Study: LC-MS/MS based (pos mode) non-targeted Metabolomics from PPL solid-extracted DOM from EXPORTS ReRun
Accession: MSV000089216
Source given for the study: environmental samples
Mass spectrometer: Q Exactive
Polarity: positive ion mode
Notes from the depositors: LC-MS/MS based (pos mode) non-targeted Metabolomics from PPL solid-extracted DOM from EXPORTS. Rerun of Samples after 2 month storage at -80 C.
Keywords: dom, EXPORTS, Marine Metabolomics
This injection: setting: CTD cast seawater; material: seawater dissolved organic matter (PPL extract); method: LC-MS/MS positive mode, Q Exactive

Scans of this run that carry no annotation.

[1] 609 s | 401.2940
[57.0707,285]
[60.9874,133]
[74.0970,10000]
[109.1011,125]
[121.1011,150]
[147.1861,532]
[183.1627,1512]
[303.3337,421]
[343.1309,136]
[386.1878,174]

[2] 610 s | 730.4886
[57.0706,132]
[74.0970,10000]
[147.1858,1282]
[183.1623,8804]
[185.1591,1819]
[217.0767,737]
[292.2282,519]
[294.2264,263]
[303.3385,139]
[401.2949,176]
[403.2928,247]

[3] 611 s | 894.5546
[74.0970,10000]
[147.1856,1956]
[148.1942,439]
[183.1620,9448]
[184.1654,584]
[185.1591,3999]
[292.2288,682]
[294.2234,594]
[401.2952,1631]
[403.2912,1964]
[405.2827,447]

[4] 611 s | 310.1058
[89.6492,514]
[142.9386,9180]
[224.4284,1133]
[256.9787,555]
[269.0795,10000]

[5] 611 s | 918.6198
[74.0970,10000]
[303.3387,293]
[371.2937,4773]
[475.9422,248]
[756.5443,228]

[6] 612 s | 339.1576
[60.9632,371]
[69.0703,372]
[81.0706,428]
[95.0861,434]
[142.9386,10000]
[152.8230,403]
[219.7462,1278]
[272.1515,365]
[299.3481,355]
[307.1701,542]
[339.1567,4927]

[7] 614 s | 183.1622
[55.9349,195]
[56.9428,1331]
[57.0707,1070]
[67.0550,201]
[72.9377,4517]
[74.0970,9795]
[74.9533,274]
[81.0702,218]
[88.9323,598]
[89.9399,251]
[90.9481,2058]
[95.0861,312]
[97.9690,905]
[99.9483,205]
[102.9486,306]
[105.0337,246]
[106.9425,227]
[107.9505,320]
[113.9150,203]
[113.9639,10000]
[115.9796,238]
[118.9673,546]
[118.9920,471]
[130.9664,470]
[131.9743,4707]
[136.9526,259]
[137.0021,289]
[137.0958,239]
[141.9585,1775]
[141.9835,262]
[148.9769,891]
[150.9561,245]
[154.9900,834]
[155.9745,519]
[159.9691,2871]
[168.0933,347]

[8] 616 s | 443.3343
[74.0971,8003]
[76.1078,1263]
[80.9483,3736]
[104.9678,1306]
[217.1047,8796]
[218.1717,10000]
[269.0783,3123]
[303.3420,1734]

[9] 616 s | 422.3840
[57.0706,1078]
[70.0373,301]
[74.0970,10000]
[117.1257,388]
[171.8951,308]
[269.1385,340]
[381.1366,334]

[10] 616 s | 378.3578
[57.0707,858]
[74.0970,10000]
[118.0674,510]
[180.2289,568]
[216.9188,5576]
[242.9922,614]
[303.3390,1584]

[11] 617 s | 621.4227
[57.0706,197]
[74.0970,10000]
[147.1857,997]
[183.1623,5513]
[185.1593,1271]
[303.3145,159]

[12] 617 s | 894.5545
[74.0970,10000]
[142.0323,394]
[147.1856,1862]
[183.1624,9722]
[185.1588,3862]
[205.1862,418]
[217.0422,1087]
[217.0679,2471]
[292.2273,1246]
[303.3240,864]
[401.2935,2269]
[403.2902,2435]
[405.2892,934]

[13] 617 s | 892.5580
[74.0971,6851]
[145.8845,249]
[147.1859,1520]
[183.1624,10000]
[185.1596,1382]
[232.0965,289]
[292.2273,665]
[294.2252,316]
[401.2941,2325]
[403.2896,1367]
[512.2151,273]
[678.4744,276]

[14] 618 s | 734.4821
[57.0708,168]
[74.0970,10000]
[75.1003,269]
[87.0989,117]
[95.1222,124]
[113.9098,116]
[147.1199,127]
[147.1856,1350]
[183.1623,4924]
[184.1651,297]
[185.1593,4446]
[186.1634,135]
[217.0685,1134]
[294.2252,473]
[296.2232,158]
[303.3167,213]
[303.3522,169]
[405.2911,233]
[506.9926,116]

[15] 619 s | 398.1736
[72.0421,487]
[74.0971,3347]
[217.8609,2878]
[223.1467,523]
[303.3372,611]
[335.6563,536]
[357.1466,10000]

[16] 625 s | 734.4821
[74.0970,10000]
[75.1002,242]
[147.1858,1322]
[181.2036,177]
[183.1623,5688]
[184.1659,334]
[185.1592,5679]
[218.0349,732]
[218.0605,348]
[294.2242,224]
[296.2217,285]
[302.8642,166]
[303.3206,248]
[403.2869,211]
[427.8004,169]
[548.3185,170]
[712.3220,228]

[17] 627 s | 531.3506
[59.0372,379]
[59.0404,327]
[74.0971,1124]
[80.9477,483]
[170.8672,195]
[223.7727,232]
[235.1936,199]
[249.3051,174]
[357.1478,1093]
[473.2762,192]
[473.3444,2710]
[531.3461,10000]

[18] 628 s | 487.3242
[74.0970,7652]
[166.9035,1533]
[210.2138,1924]
[312.1617,1547]
[429.3155,10000]

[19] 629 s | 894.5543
[74.0970,8901]
[112.0838,370]
[147.1855,1647]
[183.1622,10000]
[185.1593,2920]
[292.2282,563]
[401.2950,900]
[403.2896,1792]
[685.5483,380]

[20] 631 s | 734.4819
[57.0708,186]
[74.0970,10000]
[75.0045,171]
[75.1005,423]
[76.9921,163]
[124.8792,189]
[147.1857,1307]
[169.9064,182]
[183.1622,4707]
[184.1660,206]
[185.1593,4202]
[218.1660,1124]
[294.2275,244]
[405.2870,285]

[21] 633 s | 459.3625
[57.0707,1028]
[57.9440,208]
[66.9626,197]
[74.0970,10000]
[99.9203,187]
[132.0549,417]
[217.9350,1433]
[303.3362,261]
[390.1851,537]
[413.2028,410]

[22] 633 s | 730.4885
[57.0707,140]
[74.0970,10000]
[147.1856,1451]
[183.1623,7930]
[184.1662,148]
[185.1592,1600]
[219.2273,174]
[292.2276,444]
[294.2248,186]
[401.2922,179]
[403.2896,210]

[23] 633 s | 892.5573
[74.0971,7734]
[147.1859,1393]
[179.2198,285]
[183.1623,10000]
[185.1592,1296]
[292.2280,837]
[294.2252,329]
[401.2943,2896]
[403.2909,2031]
[443.9900,346]
[643.6047,307]
[712.0568,302]

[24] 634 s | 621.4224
[57.0705,127]
[74.0970,10000]
[147.1857,925]
[183.1624,5151]
[185.1593,1285]
[303.3430,103]

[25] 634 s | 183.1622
[56.9430,600]
[57.0706,909]
[72.9377,1428]
[74.0970,10000]
[74.9531,108]
[88.9323,107]
[90.9482,649]
[97.9688,240]
[99.9481,112]
[106.9424,104]
[107.9504,101]
[113.9640,3120]
[118.9673,132]
[118.9917,144]
[130.9665,164]
[131.9743,1417]
[137.0017,145]
[141.9583,511]
[148.9767,270]
[154.9898,314]
[155.9745,197]
[159.9692,921]

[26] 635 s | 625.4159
[59.0499,196]
[66.0685,197]
[73.9366,187]
[74.0971,10000]
[75.1003,336]
[80.9484,208]
[96.0983,180]
[147.1736,184]
[147.1850,994]
[183.1623,2351]
[185.1595,3394]
[217.1511,1732]
[303.3255,433]
[333.8009,216]

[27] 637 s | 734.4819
[57.0704,202]
[72.0949,171]
[74.0971,10000]
[79.9011,196]
[80.9483,190]
[91.9838,163]
[117.9066,175]
[130.1476,200]
[147.1858,1356]
[178.0033,192]
[183.1624,4988]
[184.1656,327]
[185.1594,4832]
[186.1625,227]
[216.9317,437]
[216.9570,1473]
[284.3055,179]
[303.3421,268]
[403.2906,262]
[405.2888,346]

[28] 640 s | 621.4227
[57.0706,191]
[74.0970,10000]
[147.1856,1080]
[183.1623,6562]
[185.1593,1547]
[216.9902,521]
[303.3305,132]

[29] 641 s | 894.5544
[74.0970,9253]
[147.1855,1451]
[183.1622,10000]
[185.1593,3403]
[292.2283,851]
[294.2256,718]
[401.2909,930]
[403.2945,1825]
[405.2859,478]

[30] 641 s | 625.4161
[74.0971,10000]
[75.1002,315]
[80.9479,238]
[147.1854,922]
[183.1621,2013]
[185.1591,2666]
[303.3173,272]
[395.9652,212]

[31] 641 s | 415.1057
[74.0971,1329]
[80.9484,2761]
[82.9459,468]
[267.9036,388]
[284.8507,365]
[357.1470,10000]
[357.1947,738]
[402.7851,357]

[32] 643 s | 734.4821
[56.9436,134]
[57.0706,274]
[74.0970,10000]
[75.1003,192]
[147.1857,1251]
[183.1623,4744]
[184.1668,233]
[185.1593,4502]
[251.9751,132]
[292.2261,195]
[294.2244,447]
[314.0926,139]
[397.9766,140]
[405.2879,237]

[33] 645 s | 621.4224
[57.0706,144]
[74.0970,10000]
[147.1856,1152]
[183.1623,5747]
[185.1593,1447]

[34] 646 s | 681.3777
[57.0705,359]
[74.0970,10000]
[75.1003,622]
[80.0555,194]
[96.0790,539]
[132.0552,4565]
[134.0521,2766]
[147.1854,237]
[183.1624,664]
[185.1597,368]
[186.1609,183]
[205.1439,735]
[207.1417,374]
[241.1206,322]
[243.1184,328]
[352.1834,321]

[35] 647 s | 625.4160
[74.0971,10000]
[75.1002,451]
[147.1857,1050]
[183.1625,2620]
[184.1649,193]
[185.1593,3833]
[186.1615,236]
[303.3102,210]
[303.3503,268]
[469.1095,141]

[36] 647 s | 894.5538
[74.0970,9585]
[75.1002,294]
[147.1856,1644]
[161.2072,302]
[183.1622,10000]
[184.1657,347]
[185.1593,3696]
[219.1738,298]
[220.7569,939]
[292.2268,605]
[294.2237,715]
[300.3245,269]
[303.3260,355]
[401.2924,1433]
[403.2919,1738]
[405.2877,531]
[523.7216,387]

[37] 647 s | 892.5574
[65.9940,193]
[74.0971,7432]
[89.0601,300]
[147.1858,1354]
[154.8544,193]
[183.1623,10000]
[185.1592,1301]
[292.2287,866]
[294.2226,233]
[301.1363,191]
[303.3269,388]
[332.8067,197]
[401.2936,2489]
[403.2909,1400]
[578.5309,186]
[588.4219,176]
[642.8306,184]

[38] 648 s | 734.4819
[57.0706,255]
[74.0970,10000]
[75.1004,275]
[85.0227,169]
[147.1855,1235]
[149.1789,139]
[183.1623,4778]
[184.1652,251]
[185.1592,4229]
[186.1631,180]
[294.2248,330]
[375.6690,150]
[401.9621,130]
[403.2897,148]

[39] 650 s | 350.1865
[57.0313,222]
[74.0970,10000]
[80.9483,729]
[82.9460,277]
[89.0601,318]
[94.8999,271]
[96.0789,1617]
[132.0552,6719]
[219.9788,1254]
[340.2703,381]

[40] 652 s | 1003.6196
[74.0970,6372]
[147.1850,1605]
[183.1623,10000]
[185.1590,2467]
[254.2588,373]
[292.2280,685]
[294.2247,409]
[342.1177,347]
[401.2932,2676]
[403.2888,3491]
[405.2864,732]
[545.8566,387]
[683.1429,350]
